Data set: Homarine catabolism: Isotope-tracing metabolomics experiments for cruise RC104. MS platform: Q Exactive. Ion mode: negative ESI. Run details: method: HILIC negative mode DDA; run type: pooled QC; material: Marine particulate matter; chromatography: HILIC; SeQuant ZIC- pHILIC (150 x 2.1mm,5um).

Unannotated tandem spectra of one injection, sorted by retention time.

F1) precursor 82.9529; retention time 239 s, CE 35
66.9580 (6), 82.9529 (100)

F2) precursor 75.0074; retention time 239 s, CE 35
57.0085 (3), 59.9660 (18), 75.0075 (100)

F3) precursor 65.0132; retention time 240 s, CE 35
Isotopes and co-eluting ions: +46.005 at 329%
53.9035 (1), 65.0133 (100)

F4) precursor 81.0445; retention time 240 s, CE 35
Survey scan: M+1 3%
64.0180 (5), 65.0133 (20), 78.9579 (1), 81.0446 (100)

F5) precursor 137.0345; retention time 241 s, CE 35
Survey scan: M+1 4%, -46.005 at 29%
66.0337 (3), 79.9561 (8), 93.0446 (100), 137.0346 (18)

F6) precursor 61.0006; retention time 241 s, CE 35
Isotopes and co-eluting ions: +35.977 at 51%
60.9919 (100)

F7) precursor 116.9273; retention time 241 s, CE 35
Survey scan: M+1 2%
73.0281 (1), 90.0085 (1), 99.9246 (19), 116.9274 (100)

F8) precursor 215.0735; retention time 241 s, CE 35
64.9690 (1), 65.9570 (11), 66.9649 (21), 85.0283 (12), 92.0492 (3), 93.0527 (4), 103.9038 (1), 111.0078 (1), 112.0154 (2), 113.0232 (2), 136.0226 (1), 138.0385 (2), 139.0419 (2), 142.9963 (4), 143.9999 (4), 144.0080 (5), 147.0999 (8), 149.1156 (16), 158.0076 (2), 159.0107 (2), 171.0192 (1), 172.0034 (1), 210.8517 (1), 215.0736 (100)

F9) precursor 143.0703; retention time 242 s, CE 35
51.9389 (13), 66.0421 (16), 76.9901 (56), 99.0437 (17), 99.9245 (100), 125.0595 (18), 143.0702 (59)

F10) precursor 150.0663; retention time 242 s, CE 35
58.0286 (4), 65.0133 (5), 67.0289 (39), 78.9176 (8), 80.9156 (100), 80.9640 (4), 81.0446 (14), 82.0285 (8), 91.0290 (16), 93.8806 (3), 107.0490 (3), 108.0192 (6), 108.0555 (24), 109.0395 (25), 110.0473 (3), 123.0187 (4), 150.0664 (21)

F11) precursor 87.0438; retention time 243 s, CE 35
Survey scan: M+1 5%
86.9541 (4), 87.0074 (2), 87.0439 (100), 87.1217 (1)

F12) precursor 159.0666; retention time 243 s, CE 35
50.0808 (4), 56.0734 (4), 59.0127 (13), 61.9872 (12), 62.9168 (4), 65.0133 (35), 74.9927 (13), 76.9902 (9), 78.9177 (100), 79.1149 (5), 91.0291 (5), 93.0528 (15), 97.0284 (28), 97.0647 (6), 106.0398 (20), 113.0961 (11), 115.0391 (4), 115.0754 (25), 118.0400 (15), 118.9410 (36), 119.0478 (6), 132.0556 (31), 136.9517 (10), 144.0437 (6), 159.0664 (44)

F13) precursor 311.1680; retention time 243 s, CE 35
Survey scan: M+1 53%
56.9946 (2), 67.0840 (1), 78.9686 (1), 79.0880 (1), 82.9527 (1), 110.9341 (1), 166.0532 (2), 183.0114 (13), 184.0193 (3), 188.9386 (9), 196.9597 (1), 204.9128 (4), 206.9494 (4), 302.0184 (1), 311.1687 (100)

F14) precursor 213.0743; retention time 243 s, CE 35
63.9612 (9), 64.9690 (21), 65.9684 (1), 66.9649 (1), 92.0493 (3), 93.0527 (3), 134.0270 (1), 136.0427 (2), 137.0462 (2), 141.0006 (3), 142.0041 (5), 146.0967 (1), 147.0999 (8), 148.1123 (2), 149.1155 (12), 156.0116 (2), 157.0152 (2), 213.0780 (100)

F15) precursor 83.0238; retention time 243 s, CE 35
66.9580 (29), 83.0238 (100)

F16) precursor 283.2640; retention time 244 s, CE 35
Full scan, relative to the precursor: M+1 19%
283.2642 (100)

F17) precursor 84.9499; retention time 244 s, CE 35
68.9550 (6), 84.9499 (100)

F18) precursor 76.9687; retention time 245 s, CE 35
59.9661 (3), 59.9841 (4), 76.9688 (100)

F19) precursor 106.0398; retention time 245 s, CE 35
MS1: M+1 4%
59.9953 (3), 64.0181 (11), 65.0133 (14), 79.0288 (1), 106.0398 (100)

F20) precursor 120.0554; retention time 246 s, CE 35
61.9871 (5), 65.0133 (3), 65.9971 (2), 76.0958 (2), 78.9435 (2), 78.9618 (2), 79.0291 (4), 79.9563 (2), 120.0555 (100)

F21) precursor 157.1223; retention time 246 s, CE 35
59.0127 (2), 65.0133 (12), 74.9926 (22), 78.9721 (11), 79.9561 (3), 79.9800 (11), 80.0215 (2), 80.9679 (3), 81.9759 (3), 85.0646 (3), 89.0134 (5), 90.9701 (41), 91.0290 (5), 92.0494 (46), 93.0527 (100), 93.9593 (2), 106.0400 (3), 113.0598 (3), 113.0963 (4), 115.0290 (9), 116.9275 (4), 127.8693 (2), 130.0401 (33), 131.0354 (3), 134.9719 (4), 139.0757 (5), 157.1225 (82)

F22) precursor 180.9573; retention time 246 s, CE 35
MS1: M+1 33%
56.9968 (2), 74.9926 (100), 75.9934 (2), 78.9577 (3), 80.9155 (2), 95.9748 (2), 138.0548 (3), 140.9646 (45), 158.9753 (14), 180.9573 (4)

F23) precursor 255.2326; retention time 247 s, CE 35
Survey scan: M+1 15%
255.2329 (100)

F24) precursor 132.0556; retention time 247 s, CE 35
64.0180 (7), 65.0133 (19), 67.0290 (70), 77.0133 (7), 81.0446 (22), 91.0290 (100), 93.0001 (9), 105.0446 (33), 117.8708 (3), 128.9689 (3), 132.0557 (90)

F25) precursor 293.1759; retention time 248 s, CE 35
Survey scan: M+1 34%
61.9870 (4), 71.0126 (8), 79.9561 (3), 96.9589 (3), 192.1150 (9), 220.1465 (49), 221.1543 (100), 236.1052 (93), 293.1775 (29)

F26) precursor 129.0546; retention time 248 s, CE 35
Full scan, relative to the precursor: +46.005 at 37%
50.9932 (54), 54.9335 (58), 83.0488 (100), 85.0284 (82), 111.0439 (85), 129.0545 (84)

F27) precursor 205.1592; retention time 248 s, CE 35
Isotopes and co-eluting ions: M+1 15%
56.9946 (5), 59.9840 (1), 166.0536 (3), 189.1276 (1), 205.1592 (100)

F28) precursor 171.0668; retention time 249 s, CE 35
59.0127 (8), 63.0216 (5), 65.0116 (5), 65.0133 (31), 77.8996 (5), 80.0470 (5), 81.0333 (9), 81.0446 (10), 89.0133 (22), 96.9588 (39), 105.0445 (18), 107.0486 (4), 109.0282 (16), 109.0648 (34), 127.0753 (26), 127.1117 (11), 129.0446 (8), 130.0397 (14), 144.0559 (34), 153.0181 (11), 171.0667 (100)

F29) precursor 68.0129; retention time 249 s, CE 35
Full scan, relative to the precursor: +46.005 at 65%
50.0024 (35), 53.6548 (1), 54.6156 (1), 65.6883 (1), 65.9973 (3), 68.0130 (100)

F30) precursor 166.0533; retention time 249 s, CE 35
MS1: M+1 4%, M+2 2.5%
79.9562 (47), 80.9640 (4), 166.0536 (100)

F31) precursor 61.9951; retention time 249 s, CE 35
60.9920 (1), 61.9872 (100), 61.9952 (36)

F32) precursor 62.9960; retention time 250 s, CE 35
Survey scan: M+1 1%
60.9919 (1), 62.9961 (100)

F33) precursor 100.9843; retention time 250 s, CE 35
56.9946 (49), 58.0286 (34), 60.9918 (31), 63.9426 (16), 74.9926 (100)

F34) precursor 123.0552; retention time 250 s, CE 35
56.9946 (16), 58.0286 (18), 59.9841 (8), 64.0180 (8), 65.0133 (8), 73.9674 (5), 79.9562 (6), 81.0446 (100), 82.0286 (32), 82.0397 (8), 82.9525 (7), 89.9178 (7), 123.0553 (62)

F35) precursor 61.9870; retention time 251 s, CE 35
60.9919 (1), 61.9871 (100), 61.9952 (33)

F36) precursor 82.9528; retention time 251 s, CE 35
66.9580 (6), 82.9529 (100)

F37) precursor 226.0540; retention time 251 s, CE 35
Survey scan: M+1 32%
57.0334 (100), 61.9322 (4), 61.9871 (28), 64.9692 (6), 70.9368 (3), 79.0957 (4), 86.8992 (4), 92.0494 (13), 93.0334 (6), 141.0005 (39), 156.0116 (96), 186.0168 (4), 226.0539 (73)

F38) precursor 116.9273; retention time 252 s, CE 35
73.0283 (1), 90.0084 (1), 99.9246 (20), 116.9274 (100)

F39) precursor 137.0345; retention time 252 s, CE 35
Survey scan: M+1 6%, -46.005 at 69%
65.9973 (3), 66.0337 (2), 79.9561 (8), 93.0446 (100), 137.0347 (18)

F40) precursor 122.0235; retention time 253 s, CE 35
54.9952 (17), 79.0916 (19), 81.0445 (35), 82.8778 (17), 96.0081 (20), 96.9274 (18), 122.0236 (100)
